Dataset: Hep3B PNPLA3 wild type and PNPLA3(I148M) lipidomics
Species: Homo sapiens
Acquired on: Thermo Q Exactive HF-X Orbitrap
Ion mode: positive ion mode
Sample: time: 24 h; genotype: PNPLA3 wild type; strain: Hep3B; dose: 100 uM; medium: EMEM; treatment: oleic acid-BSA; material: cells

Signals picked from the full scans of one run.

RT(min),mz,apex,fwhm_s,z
20.99,869.7567,2.0e7,5,1
21.02,838.7855,2.1e8,4,1
21.02,843.7409,9.8e6,4,1
21.04,968.8638,2.1e7,5,1
21.05,980.8639,3.0e8,5,1
21.05,985.8196,1.4e7,4,1
21.05,1032.8945,1.2e7,4,1
21.07,702.6218,2.1e7,22,-
21.08,935.8035,2.8e7,5,1
21.08,986.8731,1.6e7,5,1
21.10,958.8661,2.3e7,9,1
21.10,931.7636,1.1e7,4,-
21.10,1849.6214,8.1e6,4,1
21.11,930.8483,2.7e9,5,1
21.11,1843.6638,1.8e8,4,1
21.11,631.5656,8.3e7,6,1
21.11,603.5344,4.4e7,9,1
21.11,204.9588,8.2e6,4,-
21.13,939.2123,9.5e6,5,1
21.13,922.5950,9.1e6,5,-
21.14,1817.6481,1.6e8,5,1
21.17,904.8325,2.8e9,5,1
21.17,1791.6324,1.7e8,5,1
21.17,909.7889,1.9e7,5,1
21.17,896.9224,1.3e7,5,-
21.17,912.8472,1.3e7,5,-
21.17,905.7294,1.2e7,5,-
21.17,897.9146,9.0e6,5,-
21.17,960.8567,8.2e6,6,1
21.19,1765.6170,1.3e8,5,1
21.19,605.5501,1.0e8,5,1
21.20,577.5188,5.0e7,8,1
21.22,878.8171,1.8e9,5,1
21.22,1739.6013,1.1e8,5,1
21.23,1713.5857,6.4e7,5,1
21.23,883.7719,2.0e7,6,1
21.25,852.8014,1.1e9,5,1
21.25,579.5345,8.0e7,5,1
21.25,551.5032,3.6e7,5,1
21.25,1687.5695,3.3e7,4,1
